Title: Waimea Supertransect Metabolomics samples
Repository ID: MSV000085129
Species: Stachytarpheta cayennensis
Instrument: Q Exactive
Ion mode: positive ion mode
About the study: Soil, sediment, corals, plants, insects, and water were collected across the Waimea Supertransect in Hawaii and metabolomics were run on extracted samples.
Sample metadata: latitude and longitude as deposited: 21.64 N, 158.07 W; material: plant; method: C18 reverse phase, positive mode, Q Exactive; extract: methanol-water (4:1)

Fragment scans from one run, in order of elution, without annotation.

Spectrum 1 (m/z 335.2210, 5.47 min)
strong (>30%): 335.2195
medium (5-30%): 317.2127 147.0808 109.0653 137.0600 165.0912 93.0705 107.0860 299.2019 79.0549 133.0654 105.0706 145.1019 163.0753

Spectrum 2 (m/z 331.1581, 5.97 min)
strong (>30%): 331.1579 313.1477 173.0123
medium (5-30%): 155.0017 136.9910 181.0176
weak (<5%): 191.0236 259.1367 199.0276 209.1231 227.1310 105.0025 221.9094 163.0062

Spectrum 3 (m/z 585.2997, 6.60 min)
strong (>30%): 315.1332 455.2772
medium (5-30%): 113.0603 411.2494 179.0686
weak (<5%): 395.2544 567.3290 473.2882 309.9478 369.2415 429.2637 427.2460 517.3264 263.3152

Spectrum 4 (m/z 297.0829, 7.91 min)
strong (>30%): 283.0312 281.0502
medium (5-30%): 267.0001 221.0920 125.0211

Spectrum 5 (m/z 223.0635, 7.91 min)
strong (>30%): 140.9617 112.9673 223.0639 96.9726 209.0125 195.7984
medium (5-30%): 104.9307 89.9214

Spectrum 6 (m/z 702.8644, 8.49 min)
strong (>30%): 226.9517 158.9642 90.9773
medium (5-30%): 362.9272 430.9143
weak (<5%): 294.9400 250.7361 526.6493 173.0687

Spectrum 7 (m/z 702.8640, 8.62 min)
strong (>30%): 226.9517 158.9643 90.9772
medium (5-30%): 362.9262
weak (<5%): 430.9147 294.9398 310.0092 309.9774 358.3070 175.8343 294.6765

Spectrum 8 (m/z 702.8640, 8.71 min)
strong (>30%): 226.9517 158.9642 90.9772
medium (5-30%): 362.9261
weak (<5%): 430.9158 294.9386 310.0053 273.2698 523.7936 82.8889 127.8346 102.8887 105.1105 100.8877

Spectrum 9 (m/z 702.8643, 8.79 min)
strong (>30%): 226.9518 158.9642 90.9773
medium (5-30%): 362.9258
weak (<5%): 430.9137 294.9405 309.9935 444.9469 310.0248 134.9956

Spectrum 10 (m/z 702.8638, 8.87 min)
strong (>30%): 226.9518 158.9643 90.9773
medium (5-30%): 362.9261 294.9395 430.9144
weak (<5%): 330.7440 160.1870 173.9882 528.6631 220.8570 185.9287 219.2375

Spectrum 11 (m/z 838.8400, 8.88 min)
strong (>30%): 226.9517 158.9642 90.9772
medium (5-30%): 362.9267 430.9135
weak (<5%): 294.9390 802.5367 661.6412 280.3318 259.1323 331.3347 183.2120

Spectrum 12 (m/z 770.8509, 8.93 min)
strong (>30%): 226.9517 158.9642 90.9772
medium (5-30%): 362.9263 430.9142
weak (<5%): 398.8210 179.8860 329.1959 319.9260 342.9258 501.4443 577.5731 89.9264

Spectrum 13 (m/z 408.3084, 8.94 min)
strong (>30%): 250.1780 81.0193 94.0269
medium (5-30%): 266.1735 221.1753 206.1517 178.1195 192.1363 164.1051 108.0426 150.0892 136.0735 236.1626 248.1626

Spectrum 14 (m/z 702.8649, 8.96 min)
strong (>30%): 226.9517 158.9642 90.9772
medium (5-30%): 362.9268
weak (<5%): 294.9400 430.9140 309.9774 656.6111 523.9608 448.8830 197.1440 588.2255 103.1306 88.0871

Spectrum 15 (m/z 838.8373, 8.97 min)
strong (>30%): 226.9518 158.9642
medium (5-30%): 90.9773 362.9258 430.9146
weak (<5%): 294.9388 82.0607 727.3569 224.7815 522.7466 95.8616

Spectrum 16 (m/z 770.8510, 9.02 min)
strong (>30%): 226.9516 158.9642 90.9773
medium (5-30%): 362.9265 430.9177
weak (<5%): 294.9387 267.9648 288.8350 79.9075

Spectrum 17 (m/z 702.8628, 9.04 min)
strong (>30%): 226.9518 158.9642 90.9772
medium (5-30%): 362.9273
weak (<5%): 430.9152 294.9393 310.8164 269.2757 184.1515

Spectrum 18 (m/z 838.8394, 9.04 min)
strong (>30%): 226.9517 158.9642 90.9772
medium (5-30%): 362.9273 430.9147
weak (<5%): 294.9394 775.4410 105.0699 124.9130 228.8133 424.2418 417.4896 219.0346 75.9057

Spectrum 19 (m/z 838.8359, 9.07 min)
strong (>30%): 226.9519 158.9644 90.9773
medium (5-30%): 362.9270 430.9150 294.9398
weak (<5%): 203.8114 498.9062 128.0447 288.8122 572.1854 529.5397

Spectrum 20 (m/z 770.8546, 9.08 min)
strong (>30%): 226.9518 158.9643 90.9773
medium (5-30%): 362.9266 430.9141
weak (<5%): 418.9528 117.0623 622.3882 307.9707 294.9415 315.2580

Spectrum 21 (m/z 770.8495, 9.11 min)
strong (>30%): 226.9518 158.9643 90.9772
medium (5-30%): 362.9272 430.9144
weak (<5%): 294.9392 688.3474 600.9573 513.9629 136.9353

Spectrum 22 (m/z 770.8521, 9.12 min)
strong (>30%): 226.9518 158.9644 90.9772
medium (5-30%): 362.9273 430.9164
weak (<5%): 294.9389 622.7628 160.9476 352.3967 284.3264

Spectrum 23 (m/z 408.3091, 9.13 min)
strong (>30%): 250.1780 81.0192 94.0269
medium (5-30%): 221.1753 178.1205 206.1516 164.1047 266.1731 150.0891 192.1358 136.0736 108.0423 122.0582 248.1640

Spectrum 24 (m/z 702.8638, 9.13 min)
strong (>30%): 226.9517 158.9643 90.9772
medium (5-30%): 362.9261 430.9120
weak (<5%): 294.9416 309.9927 309.9611 462.3445 362.9650

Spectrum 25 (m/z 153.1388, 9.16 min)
strong (>30%): 153.1389
medium (5-30%): 89.0026
weak (<5%): 117.9599 98.0078 135.9703 112.0185 101.0121 100.0143 140.9760 118.9678 79.9975 125.1077 111.0921

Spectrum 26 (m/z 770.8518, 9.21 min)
strong (>30%): 226.9518 158.9643 90.9772
medium (5-30%): 362.9270 430.9137
weak (<5%): 309.2288 389.8201

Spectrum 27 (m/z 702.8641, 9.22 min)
strong (>30%): 226.9518 158.9644 90.9773
medium (5-30%): 362.9272
weak (<5%): 430.9152 294.9398 680.6519 231.1192 176.0180

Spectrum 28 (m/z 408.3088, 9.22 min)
strong (>30%): 250.1781 81.0192 94.0269
medium (5-30%): 221.1749 178.1206 164.1049 266.1731 150.0893 136.0736 192.1363 206.1521 248.1630 108.0425 122.0581

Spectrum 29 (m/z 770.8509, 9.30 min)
strong (>30%): 226.9518 158.9643 90.9772
medium (5-30%): 362.9264 430.9117
weak (<5%): 294.9393 316.9722 114.0903 610.4438 317.7874 209.9265 76.8764 76.8720 76.0432

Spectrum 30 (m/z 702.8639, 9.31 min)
strong (>30%): 226.9517 158.9643 90.9773
medium (5-30%): 362.9266 430.9162 294.9391
weak (<5%): 309.9629 699.2025 465.8292 674.0289 474.8263 309.9932 315.2737

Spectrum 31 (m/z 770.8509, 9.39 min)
strong (>30%): 226.9517 158.9643 90.9773
medium (5-30%): 362.9263 430.9127
weak (<5%): 294.9390 355.2334 374.9598 319.0441 229.9404 110.9216 121.9966 81.9738

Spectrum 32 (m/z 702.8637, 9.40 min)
strong (>30%): 226.9518 158.9643 90.9773
medium (5-30%): 362.9267
weak (<5%): 294.9400 430.9164 309.9712

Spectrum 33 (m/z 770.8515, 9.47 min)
strong (>30%): 226.9517 158.9643 90.9773
medium (5-30%): 362.9260 430.9133
weak (<5%): 294.9401 279.3125 422.9649 534.2760 245.8525

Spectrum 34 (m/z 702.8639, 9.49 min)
strong (>30%): 226.9518 158.9643 90.9773
medium (5-30%): 362.9268
weak (<5%): 294.9373 430.9143 362.8840

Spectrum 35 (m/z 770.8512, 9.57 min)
strong (>30%): 226.9517 158.9642 90.9772
medium (5-30%): 362.9268 430.9136
weak (<5%): 294.9411 558.1736 381.8619 688.9420 753.0189

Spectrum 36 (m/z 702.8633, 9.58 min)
strong (>30%): 226.9517 158.9643 90.9772
medium (5-30%): 362.9267
weak (<5%): 294.9376 430.9155

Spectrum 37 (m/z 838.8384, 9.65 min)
strong (>30%): 226.9517 158.9644
medium (5-30%): 90.9773 362.9265 430.9140
weak (<5%): 294.9394 498.9052 747.4233

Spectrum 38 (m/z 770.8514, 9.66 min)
strong (>30%): 226.9517 158.9643 90.9773
medium (5-30%): 362.9269 430.9147
weak (<5%): 294.9402

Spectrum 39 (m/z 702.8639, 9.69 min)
strong (>30%): 226.9517 158.9643 90.9772
medium (5-30%): 362.9264
weak (<5%): 430.9133 294.9390

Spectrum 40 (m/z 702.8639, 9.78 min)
strong (>30%): 226.9518 158.9643 90.9773
medium (5-30%): 362.9268 430.9148
weak (<5%): 294.9393

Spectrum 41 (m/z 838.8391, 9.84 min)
strong (>30%): 226.9517 158.9643 90.9773
medium (5-30%): 362.9268 430.9142
weak (<5%): 294.9387 362.8838 498.9000

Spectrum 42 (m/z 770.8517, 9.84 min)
strong (>30%): 226.9517 158.9643 90.9772
medium (5-30%): 362.9264 430.9138
weak (<5%): 294.9391

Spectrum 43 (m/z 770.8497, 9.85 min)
strong (>30%): 226.9518 158.9643 90.9773
medium (5-30%): 362.9266 430.9135
weak (<5%): 294.9379

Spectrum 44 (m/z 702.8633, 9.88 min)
strong (>30%): 226.9517 158.9643 90.9773
medium (5-30%): 362.9268 430.9135
weak (<5%): 294.9401

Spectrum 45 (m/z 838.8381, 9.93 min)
strong (>30%): 226.9518 158.9643
medium (5-30%): 90.9773 362.9268 430.9149
weak (<5%): 294.9401 498.9022

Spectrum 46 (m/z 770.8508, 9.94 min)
strong (>30%): 226.9517 158.9642 90.9772
medium (5-30%): 362.9267 430.9146
weak (<5%): 294.9390

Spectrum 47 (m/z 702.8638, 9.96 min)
strong (>30%): 226.9518 158.9643 90.9773
medium (5-30%): 362.9265 294.9388
weak (<5%): 430.9142

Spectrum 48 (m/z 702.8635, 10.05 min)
strong (>30%): 226.9518 158.9643 90.9773
medium (5-30%): 362.9266 294.9390
weak (<5%): 430.9152

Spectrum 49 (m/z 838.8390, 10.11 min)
strong (>30%): 226.9518 158.9643 90.9773
medium (5-30%): 362.9268 430.9137
weak (<5%): 294.9396 430.8573 362.8840 498.8990

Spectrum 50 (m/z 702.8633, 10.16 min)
strong (>30%): 226.9518 158.9644 90.9773
medium (5-30%): 362.9266
weak (<5%): 430.9134 294.9395

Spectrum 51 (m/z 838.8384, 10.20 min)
strong (>30%): 226.9518 158.9643
medium (5-30%): 90.9773 362.9267 430.9143
weak (<5%): 294.9390 498.9058

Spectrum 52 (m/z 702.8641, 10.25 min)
strong (>30%): 226.9518 158.9643 90.9773
medium (5-30%): 362.9267 294.9390
weak (<5%): 430.9146

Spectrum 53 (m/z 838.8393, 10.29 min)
strong (>30%): 226.9518 158.9643 90.9773
medium (5-30%): 362.9267 430.9142
weak (<5%): 294.9387 498.9041

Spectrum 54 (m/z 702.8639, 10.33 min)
strong (>30%): 226.9518 158.9643 90.9773
medium (5-30%): 362.9264 430.9133
weak (<5%): 294.9396

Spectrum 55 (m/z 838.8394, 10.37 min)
strong (>30%): 226.9518 158.9643
medium (5-30%): 90.9773 362.9266 430.9140
weak (<5%): 294.9391 498.8993

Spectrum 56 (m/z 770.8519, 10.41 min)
strong (>30%): 226.9517 158.9643 90.9772
medium (5-30%): 362.9268 430.9143
weak (<5%): 294.9394 362.8839

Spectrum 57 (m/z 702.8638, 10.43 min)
strong (>30%): 226.9518 158.9643 90.9773
medium (5-30%): 362.9265
weak (<5%): 430.9126 294.9394

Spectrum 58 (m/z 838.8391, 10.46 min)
strong (>30%): 226.9518 158.9642
medium (5-30%): 90.9773 362.9263 430.9141
weak (<5%): 294.9396 498.8985

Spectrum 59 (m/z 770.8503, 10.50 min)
strong (>30%): 226.9518 158.9643 90.9773
medium (5-30%): 362.9266 430.9135
weak (<5%): 294.9390

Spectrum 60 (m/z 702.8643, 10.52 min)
strong (>30%): 226.9517 158.9643 90.9773
medium (5-30%): 362.9265 430.9129
weak (<5%): 294.9391

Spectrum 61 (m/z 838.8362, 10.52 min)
strong (>30%): 226.9518 158.9643
medium (5-30%): 90.9773 362.9265 430.9140 294.9392
weak (<5%): 498.9009

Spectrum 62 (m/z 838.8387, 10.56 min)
strong (>30%): 226.9518 158.9643 90.9773
medium (5-30%): 362.9268 430.9141 294.9383

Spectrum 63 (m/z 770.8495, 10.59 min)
strong (>30%): 226.9518 158.9644 90.9773
medium (5-30%): 362.9266 430.9157
weak (<5%): 294.9394

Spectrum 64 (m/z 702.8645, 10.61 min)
strong (>30%): 226.9518 158.9643 90.9773
medium (5-30%): 362.9266
weak (<5%): 294.9393 430.9142

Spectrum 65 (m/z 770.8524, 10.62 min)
strong (>30%): 226.9518 158.9643 90.9773
medium (5-30%): 362.9267 430.9145
weak (<5%): 294.9394

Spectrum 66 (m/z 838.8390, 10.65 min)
strong (>30%): 226.9517 158.9643 90.9773
medium (5-30%): 362.9266 430.9140 294.9384
weak (<5%): 498.9005 628.7383

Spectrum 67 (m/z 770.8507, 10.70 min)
strong (>30%): 226.9518 158.9644 90.9773
medium (5-30%): 362.9270 430.9147
weak (<5%): 294.9397

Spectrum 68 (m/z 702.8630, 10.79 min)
strong (>30%): 226.9517 158.9643 90.9773
medium (5-30%): 362.9266
weak (<5%): 294.9388 430.9142

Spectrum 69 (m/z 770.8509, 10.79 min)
strong (>30%): 226.9518 158.9643 90.9773
medium (5-30%): 362.9269 430.9149
weak (<5%): 294.9405 484.1721 367.9493

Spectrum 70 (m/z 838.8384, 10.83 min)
strong (>30%): 226.9517 158.9643 90.9773
medium (5-30%): 362.9262 430.9142 294.9384
weak (<5%): 498.9019 330.6814 600.5363 75.0025

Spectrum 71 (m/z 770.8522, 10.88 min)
strong (>30%): 226.9518 158.9644 90.9773
medium (5-30%): 362.9268 430.9146
weak (<5%): 294.9402 110.9320 315.9284

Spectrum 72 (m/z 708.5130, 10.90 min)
strong (>30%): 495.2669 439.2045 607.3937 551.3288 663.4526
medium (5-30%): 383.1418 327.0799 200.9528
weak (<5%): 426.7626 205.1422

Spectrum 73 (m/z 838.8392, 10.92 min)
strong (>30%): 226.9518 158.9643 90.9772
medium (5-30%): 362.9270 430.9137
weak (<5%): 294.9395 474.8894 309.9784

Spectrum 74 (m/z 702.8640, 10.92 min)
strong (>30%): 226.9518 158.9643 90.9773
medium (5-30%): 362.9268
weak (<5%): 294.9388 430.9156

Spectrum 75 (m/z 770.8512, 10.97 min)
strong (>30%): 226.9518 158.9643 90.9773
medium (5-30%): 362.9264 430.9147
weak (<5%): 294.9399 194.1102 181.1369

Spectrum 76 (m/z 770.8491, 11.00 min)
strong (>30%): 226.9518 158.9644 90.9773
medium (5-30%): 362.9262 430.9143
weak (<5%): 294.9398 309.9353 403.8542 125.0439 287.2639 92.0833

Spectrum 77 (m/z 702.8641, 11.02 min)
strong (>30%): 226.9517 158.9643 90.9773
medium (5-30%): 362.9266
weak (<5%): 430.9142 294.9395

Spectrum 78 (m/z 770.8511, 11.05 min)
strong (>30%): 226.9518 158.9644 90.9773
medium (5-30%): 362.9264 430.9156
weak (<5%): 294.9401 655.8008

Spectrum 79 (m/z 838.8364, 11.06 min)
strong (>30%): 226.9517 158.9643
medium (5-30%): 90.9772 362.9265 430.9148 294.9405
weak (<5%): 289.2446 470.5203 188.1942 95.8699

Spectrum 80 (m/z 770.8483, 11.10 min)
strong (>30%): 226.9518 158.9643 90.9772
medium (5-30%): 362.9262 430.9130
weak (<5%): 294.9393 731.8409 554.8199 710.2843 145.1588 110.0734

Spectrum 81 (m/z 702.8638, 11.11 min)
strong (>30%): 226.9516 158.9643 90.9772
medium (5-30%): 362.9267
weak (<5%): 430.9098 294.9388

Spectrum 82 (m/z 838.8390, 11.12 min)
strong (>30%): 226.9517 158.9643 90.9773
medium (5-30%): 362.9261 430.9132 294.9393
weak (<5%): 344.9716 342.8915 85.0987 186.1952

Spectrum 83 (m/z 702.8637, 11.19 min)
strong (>30%): 226.9518 158.9644 90.9773
medium (5-30%): 362.9267
weak (<5%): 430.9133 294.9396

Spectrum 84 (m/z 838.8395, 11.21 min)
strong (>30%): 226.9518 158.9643
medium (5-30%): 90.9773 362.9263 430.9163
weak (<5%): 294.9395 442.7067 117.8342 436.9761 590.1243 295.7710 782.4902 216.1853 763.1935

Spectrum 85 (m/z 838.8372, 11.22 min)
strong (>30%): 226.9517 158.9643 90.9773
medium (5-30%): 362.9278 430.9142
weak (<5%): 294.9397 440.4806 214.1959

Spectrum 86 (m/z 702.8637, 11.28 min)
strong (>30%): 226.9518 158.9643 90.9773
medium (5-30%): 362.9267
weak (<5%): 294.9406 430.9151

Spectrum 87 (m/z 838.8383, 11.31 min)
strong (>30%): 226.9517 158.9642
medium (5-30%): 90.9773 362.9267 430.9138
weak (<5%): 294.9396 603.4929 703.1326 273.3088 197.0538 410.2189

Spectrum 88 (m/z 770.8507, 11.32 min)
strong (>30%): 226.9517 158.9642 90.9773
medium (5-30%): 362.9261 430.9151
weak (<5%): 294.9400 395.8021

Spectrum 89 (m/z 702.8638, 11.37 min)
strong (>30%): 226.9518 158.9643 90.9773
medium (5-30%): 362.9269
weak (<5%): 430.9143 294.9399

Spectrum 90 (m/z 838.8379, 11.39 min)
strong (>30%): 226.9517 158.9643
medium (5-30%): 90.9773 362.9268 430.9150
weak (<5%): 294.9401 498.9032 191.9302 195.0037

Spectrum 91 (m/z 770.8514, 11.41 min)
strong (>30%): 226.9518 158.9644 90.9773
medium (5-30%): 362.9267 430.9148
weak (<5%): 294.9384
